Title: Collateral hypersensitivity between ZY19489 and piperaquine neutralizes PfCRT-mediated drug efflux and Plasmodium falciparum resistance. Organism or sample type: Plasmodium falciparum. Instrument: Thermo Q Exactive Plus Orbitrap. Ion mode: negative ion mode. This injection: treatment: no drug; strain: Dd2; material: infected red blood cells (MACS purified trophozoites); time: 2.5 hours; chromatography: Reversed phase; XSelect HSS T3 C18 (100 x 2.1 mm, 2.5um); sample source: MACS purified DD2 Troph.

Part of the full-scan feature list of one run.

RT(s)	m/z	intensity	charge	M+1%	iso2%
1206	472.413	7.5e4	-	-	-
1206	410.275	7.3e4	-	-	-
1206	355.261	5.4e5	-	-	-
1206	288.218	2.9e5	-	-	-
1206	356.281	1.6e5	-	-	-
1206	525.428	1.2e5	-	-	-
1206	464.322	1.0e5	-	-	-
1207	298.239	8.1e4	-	-	-
1208	283.240	3.8e5	1	17	-
1208	422.340	1.2e5	-	-	-
1208	405.240	7.7e4	-	-	-
1208	331.240	7.7e4	-	-	-
1208	405.305	7.4e4	-	-	-
1208	297.219	6.5e5	1	18	-
1208	335.271	4.3e5	1	20	-
1208	370.260	3.3e5	1	21	-
1208	359.212	2.7e5	-	-	-
1208	919.232	2.6e5	1	55	-
1208	344.224	2.3e5	-	-	-
1208	250.182	1.9e5	-	-	-
1208	386.292	1.7e5	-	-	-
1208	429.326	1.6e5	-	-	-
1208	403.261	1.5e5	-	-	-
1208	327.218	1.1e5	-	-	-
1208	393.349	1.1e5	-	-	-
1208	527.444	9.2e4	-	-	-
1208	361.209	9.0e4	-	-	-
1208	440.358	7.9e4	-	-	-
1208	405.290	7.8e4	-	-	-
1208	542.454	7.7e4	-	-	-
1208	430.301	7.4e4	-	-	-
1208	423.259	7.3e4	-	-	-
1208	483.308	7.1e4	-	-	-
1208	333.219	6.7e4	-	-	-
1209	319.216	1.8e5	-	-	-
1209	342.321	1.4e5	-	-	-
1209	387.324	9.0e4	-	-	-
1209	410.292	7.1e4	-	-	-
1209	345.219	6.9e4	-	-	-
1209	440.322	6.9e4	-	-	-
1209	408.276	4.7e5	1	26	-
1209	398.211	4.1e5	1	22	29
1209	391.261	2.1e5	1	27	-
1209	484.376	2.1e5	-	-	-
1209	429.334	1.8e5	-	-	-
1209	390.262	1.0e5	-	-	-
1209	459.203	7.6e4	-	-	-
1210	283.265	6.0e5	1	20	-
1210	302.234	5.3e5	1	19	-
1210	250.145	3.3e5	-	-	-
1210	441.298	2.9e5	1	24	-
1210	470.397	2.8e5	1	24	-
1210	422.256	2.6e5	-	-	-
1210	327.238	1.7e5	-	-	-
1210	293.143	1.0e5	-	-	-
1210	357.240	6.2e5	1	18	-
1210	426.877	5.5e5	-	-	-
1210	527.434	3.3e5	1	44	-
1210	318.905	1.9e5	-	-	-
1210	418.293	1.9e5	-	-	-
1210	466.848	1.7e5	-	-	-
1210	397.230	1.2e5	-	-	-
1210	333.196	1.1e5	-	-	-
1210	396.234	1.1e5	-	-	-
1210	468.845	1.1e5	-	-	-
1210	326.209	1.0e5	-	-	-
1210	490.366	1.0e5	-	-	-
1210	371.234	9.6e4	-	-	-
1210	480.297	7.7e4	-	-	-
1210	377.295	6.7e4	-	-	-
1210	494.397	6.7e4	-	-	-
1211	341.318	6.4e5	-	-	-
1211	486.899	4.3e5	-	-	-
1211	432.868	3.7e5	-	-	-
1211	492.890	2.8e5	-	-	-
1211	322.203	2.6e5	-	-	-
1211	464.851	1.8e5	-	-	-
1211	316.908	1.3e5	-	-	-
1211	320.902	1.0e5	-	-	-
1211	434.866	8.0e4	-	-	-
1211	410.303	7.7e4	-	-	-
1211	387.251	7.1e4	-	-	-
1212	425.339	2.7e5	1	28	-
1212	441.370	2.2e5	-	-	-
1212	548.444	1.2e5	-	-	-
1212	493.402	8.9e4	-	-	-
1212	462.854	7.8e4	-	-	-
1212	346.240	7.8e4	-	-	-
1212	266.213	3.8e5	1	18	-
1212	402.266	2.5e5	-	-	-
1212	334.180	2.4e5	-	-	-
1212	635.549	2.2e5	1	40	-
1212	406.261	2.1e5	-	-	-
1212	390.249	1.8e5	-	-	-
1212	440.258	1.7e5	-	-	-
1212	477.298	1.2e5	-	-	-
1212	441.407	1.1e5	-	-	-
1212	255.197	1.0e5	-	-	-
1212	389.252	9.0e4	-	-	-
1212	306.045	8.6e4	-	-	-
1212	311.198	8.2e4	-	-	-
1212	407.329	8.0e4	-	-	-
1212	443.277	7.5e4	-	-	-
1212	336.177	6.9e4	-	-	-
1212	416.302	6.8e4	-	-	-
1213	427.282	6.0e5	1	25	-
1213	477.353	4.5e5	1	24	-
1213	476.357	2.4e5	-	-	-
1213	451.282	2.0e5	-	-	-
1213	364.261	1.6e5	-	-	-
1213	254.249	1.4e5	-	-	-
1213	491.314	1.2e5	-	-	-
1213	386.275	1.1e5	-	-	-
1213	355.269	9.0e4	-	-	-
1213	262.182	6.0e5	1	18	-
1213	265.181	4.9e5	1	16	-
1213	515.332	2.7e5	-	-	-
1213	433.346	2.5e5	-	-	-
1213	514.336	1.3e5	-	-	-
1214	337.287	3.1e5	1	25	-
1214	420.296	6.9e4	-	-	-
1214	654.544	5.5e5	1	44	-
1214	296.223	3.4e5	1	18	-
1214	373.263	2.0e5	-	-	-
1214	264.164	1.7e5	-	-	-
1214	497.397	1.1e5	-	-	-
1214	298.158	7.7e4	-	-	-
1214	373.244	6.8e4	-	-	-
1215	565.423	1.8e5	-	-	-
1215	567.439	1.7e5	-	-	-
1215	320.308	1.4e5	-	-	-
1215	257.176	1.3e5	-	-	-
1215	513.391	1.0e5	-	-	-
1215	448.308	9.7e4	-	-	-
1215	692.523	9.4e4	-	-	-
1215	380.329	9.1e4	-	-	-
1215	427.274	8.6e4	-	-	-
1216	509.360	2.6e5	1	28	-
1216	351.206	1.2e5	-	-	-
1216	440.358	1.1e5	-	-	-
1216	313.079	9.4e4	-	-	-
1216	391.297	9.0e4	-	-	-
1216	375.251	7.5e4	-	-	-
1216	328.250	3.6e5	1	21	-
1216	451.319	3.3e5	1	27	-
1216	376.250	2.3e5	-	-	-
1216	425.259	1.9e5	-	-	-
1216	411.360	1.5e5	-	-	-
1216	447.287	1.3e5	-	-	-
1216	304.169	9.8e4	-	-	-
1216	562.423	9.5e4	-	-	-
1216	362.230	9.4e4	-	-	-
1216	333.232	9.4e4	-	-	-
1216	344.200	9.2e4	-	-	-
1216	269.213	8.8e4	-	-	-
1216	424.308	8.7e4	-	-	-
1216	430.281	8.5e4	-	-	-
1216	345.203	8.0e4	-	-	-
1216	395.328	7.8e4	-	-	-
1216	436.319	7.4e4	-	-	-
1217	405.277	3.4e5	-	-	-
1217	288.218	3.0e5	-	-	-
1217	365.318	1.8e5	-	-	-
1217	498.290	1.3e5	-	-	-
1217	466.374	1.1e5	-	-	-
1217	527.407	9.5e4	-	-	-
1217	495.308	8.0e4	-	-	-
1217	366.277	8.0e4	-	-	-
1217	442.318	7.2e4	-	-	-
1217	523.376	6.8e4	-	-	-
1217	372.287	3.8e5	1	23	-
1217	295.239	2.3e5	-	-	-
1217	335.235	2.3e5	-	-	-
1217	467.313	2.2e5	-	-	-
1217	351.302	1.4e5	-	-	-
1217	388.227	1.3e5	-	-	-
1217	327.218	1.1e5	-	-	-
1217	353.253	9.1e4	-	-	-
1217	350.217	8.9e4	-	-	-
1217	459.288	8.5e4	-	-	-
1217	471.264	8.0e4	-	-	-
1217	426.299	7.2e4	-	-	-
1218	644.961	5.7e5	1	13	-
1218	258.198	2.8e5	-	-	-
1218	450.306	1.9e5	-	-	-
1218	431.292	1.8e5	-	-	-
1218	432.276	1.7e5	-	-	-
1218	308.200	1.3e5	-	-	-
1218	616.545	1.2e5	-	-	-
1218	408.324	1.1e5	-	-	-
1218	349.222	1.1e5	-	-	-
1218	334.216	1.1e5	-	-	-
1218	454.355	1.1e5	-	-	-
1218	350.307	9.7e4	-	-	-
1218	440.277	9.1e4	-	-	-
1218	466.293	8.0e4	-	-	-
1218	432.301	7.9e4	-	-	-
1218	521.324	7.1e4	-	-	-
1218	408.295	9.3e4	-	-	-
1218	497.324	8.2e4	-	-	-
1218	273.227	8.2e4	-	-	-
1218	537.428	7.7e4	-	-	-
1219	401.258	5.1e5	-	-	-
1219	365.282	4.3e5	1	23	-
1219	492.407	1.9e5	-	-	-
1219	403.255	1.9e5	-	-	-
1219	443.269	1.4e5	-	-	-
1219	358.239	1.2e5	-	-	-
1219	455.277	8.6e4	-	-	-
1219	393.248	8.1e4	-	-	-
1219	398.219	7.7e4	-	-	-
1219	274.145	7.5e4	-	-	-
1219	377.282	7.5e4	-	-	-
1219	356.264	7.2e4	-	-	-
1220	479.386	4.0e5	1	30	-
1220	387.287	1.5e5	-	-	-
1220	438.306	9.6e4	-	-	-
1220	511.376	8.9e4	-	-	-
1220	373.235	8.7e4	-	-	-
1220	397.237	8.4e4	-	-	-
1220	383.264	8.2e4	-	-	-
1220	301.250	7.8e4	-	-	-
1220	264.197	5.3e5	1	17	-
1220	355.297	5.0e5	1	22	-
1220	281.224	3.3e5	-	-	-
1220	368.200	2.3e5	-	-	-
1220	436.271	1.5e5	-	-	-
1220	398.234	1.4e5	-	-	-
1220	426.323	1.1e5	-	-	-
1220	486.392	9.5e4	-	-	-
1220	416.265	9.0e4	-	-	-
1220	338.198	9.0e4	-	-	-
1220	373.250	8.9e4	-	-	-
1220	327.266	8.3e4	-	-	-
1220	428.277	8.0e4	-	-	-
1220	370.198	7.7e4	-	-	-
1220	337.323	7.3e4	-	-	-
1220	388.325	6.7e4	-	-	-
1221	310.239	5.7e5	1	18	-
1221	464.303	4.4e5	1	26	31
1221	338.271	3.0e5	1	20	-
1221	291.161	2.4e5	-	-	-
1221	571.166	2.0e5	1	35	-
1221	263.166	1.9e5	-	-	-
1221	495.381	1.0e5	-	-	-
1221	265.192	9.2e4	-	-	-
1221	268.229	8.5e4	-	-	-
1221	370.216	8.3e4	-	-	-
1221	315.255	7.8e4	-	-	-
1221	294.208	3.3e5	-	-	-
1221	361.250	2.0e5	-	-	-
1221	323.271	7.5e4	-	-	-
1222	465.298	5.2e5	1	26	-
1222	294.244	2.2e5	-	-	-
1222	285.208	2.0e5	-	-	-
1222	445.321	1.6e5	-	-	-
1222	313.239	1.2e5	-	-	-
1222	429.253	9.8e4	-	-	-
1222	431.305	8.8e4	-	-	-
1222	254.249	8.2e4	-	-	-
1222	442.293	8.2e4	-	-	-
1222	346.239	8.2e4	-	-	-
1222	424.344	2.6e5	1	28	-
1222	329.282	1.7e5	-	-	-
1222	370.345	1.5e5	-	-	-
1222	378.266	1.3e5	-	-	-
1222	367.213	1.1e5	-	-	-
1222	386.292	7.8e4	-	-	-
1223	448.308	4.7e5	1	29	-
1223	453.298	3.5e5	1	25	-
1223	484.376	2.6e5	-	-	-
1223	332.201	2.4e5	-	-	-
1223	429.370	2.4e5	-	-	-
1223	434.292	1.8e5	-	-	-
1223	377.258	1.7e5	-	-	-
1223	556.470	1.5e5	-	-	-
1223	460.333	1.1e5	-	-	-
1223	406.280	1.1e5	-	-	-
1223	458.269	9.6e4	-	-	-
1223	275.166	9.5e4	-	-	-
1223	508.413	9.1e4	-	-	-
1223	331.174	9.0e4	-	-	-
1223	307.203	8.4e4	-	-	-
1223	334.198	8.0e4	-	-	-
1223	380.329	8.0e4	-	-	-
1223	415.261	7.9e4	-	-	-
1223	433.321	7.9e4	-	-	-
1223	339.302	7.7e4	-	-	-
1223	306.185	7.3e4	-	-	-
1223	517.329	7.0e4	-	-	-
1223	390.243	6.9e4	-	-	-
1224	429.298	4.3e5	1	21	-
1224	334.287	1.3e5	-	-	-
1224	341.282	1.0e5	-	-	-
1224	507.345	9.8e4	-	-	-
1224	358.280	8.7e4	-	-	-
1224	487.319	8.7e4	-	-	-
1224	447.336	8.7e4	-	-	-
1224	496.413	7.0e4	-	-	-
1224	462.287	6.8e4	-	-	-
1224	370.264	5.7e5	1	20	40
1224	405.254	2.7e5	-	-	-
1224	385.344	2.1e5	-	-	-
1224	386.271	1.2e5	-	-	-
1224	380.293	1.2e5	-	-	-
1224	286.239	9.2e4	-	-	-
1224	407.250	7.6e4	-	-	-
1224	443.328	7.0e4	-	-	-
1225	387.243	5.4e5	1	18	-
1225	408.277	5.1e5	1	25	-
1225	465.370	4.9e5	1	29	-
1225	412.271	3.9e5	1	22	-
1225	413.104	3.8e5	1	23	-
1225	277.229	1.9e5	-	-	-
1225	484.449	9.3e4	-	-	-
1225	473.125	9.3e4	-	-	-
1225	330.265	8.1e4	-	-	-
1225	343.297	7.5e4	-	-	-
1225	446.292	3.1e5	1	26	-
1225	268.156	9.6e4	-	-	-
1225	398.211	8.0e4	-	-	-
1225	355.269	7.4e4	-	-	-
1226	434.256	1.9e5	-	-	-
1226	257.213	1.0e5	-	-	-
1226	492.334	9.5e4	-	-	-
1227	371.256	6.6e5	-	-	-
1227	401.303	6.6e5	1	22	-
1227	266.213	5.9e5	1	19	-
1227	390.266	3.6e5	1	22	-
1227	302.190	3.1e5	1	21	33
1227	407.281	2.9e5	1	25	-
1227	345.232	2.5e5	-	-	-
1227	347.211	2.0e5	-	-	-
1227	414.242	1.2e5	-	-	-
1227	373.264	1.1e5	-	-	-
1227	467.302	9.3e4	-	-	-
1227	497.397	8.4e4	-	-	-
1227	400.227	8.0e4	-	-	-
1227	388.282	8.0e4	-	-	-
1227	422.248	7.8e4	-	-	-
1227	471.300	7.7e4	-	-	-
1227	398.311	7.2e4	-	-	-
1227	453.262	7.2e4	-	-	-
1227	349.208	7.2e4	-	-	-
1227	411.259	6.8e4	-	-	-
1227	376.233	4.5e5	-	-	-
1227	537.428	2.7e5	1	32	-
1227	309.255	2.7e5	-	-	-
1227	375.236	2.5e5	-	-	-
1227	426.243	2.4e5	1	37	29
1227	473.278	9.4e4	-	-	-
1228	308.200	1.8e5	-	-	-
1228	401.266	1.0e5	-	-	-
1228	519.345	8.3e4	-	-	-
1228	503.314	7.0e4	-	-	-
1228	375.266	6.2e5	1	27	-
1228	424.271	3.9e5	1	25	-
1228	403.297	2.8e5	1	29	-
1228	466.293	2.0e5	-	-	-
1228	443.277	7.1e4	-	-	-
1228	387.266	6.9e4	-	-	-
1228	399.360	6.9e4	-	-	-
1229	455.423	5.0e5	1	27	-
1229	416.277	3.6e5	-	-	-
1229	461.303	3.5e5	1	33	-
1229	455.314	1.9e5	-	-	-
1229	383.329	1.5e5	-	-	-
1229	529.348	1.2e5	-	-	-
1229	417.254	8.4e4	-	-	-
1229	444.309	8.3e4	-	-	-
1229	509.324	8.2e4	-	-	-
1229	417.290	8.0e4	-	-	-
1229	474.263	1.3e5	-	-	-
1229	505.329	1.2e5	-	-	-
1229	459.300	1.1e5	-	-	-
1229	630.561	1.0e5	-	-	-
1229	346.224	7.2e4	-	-	-
1229	449.352	7.0e4	-	-	-
1230	372.296	8.4e4	-	-	-
1230	384.232	7.2e4	-	-	-
1230	517.440	6.8e4	-	-	-
1231	334.240	6.0e5	1	21	-
1231	437.339	2.6e5	1	26	-
1231	360.219	1.5e5	-	-	-
1231	413.376	1.5e5	-	-	-
1231	277.181	1.4e5	-	-	-
1231	410.303	9.1e4	-	-	-
1231	416.266	7.9e4	-	-	-
1231	443.386	2.8e5	1	26	-
1231	398.256	2.4e5	-	-	-
1231	305.176	1.7e5	-	-	-
1231	495.454	1.3e5	-	-	-
1231	401.282	1.0e5	-	-	-
1231	433.248	8.2e4	-	-	-
1231	466.318	7.4e4	-	-	-
1231	419.256	6.8e4	-	-	-
1232	416.302	1.7e5	-	-	-
1232	445.321	1.7e5	-	-	-
1232	554.455	1.2e5	-	-	-
1232	407.269	1.1e5	-	-	-
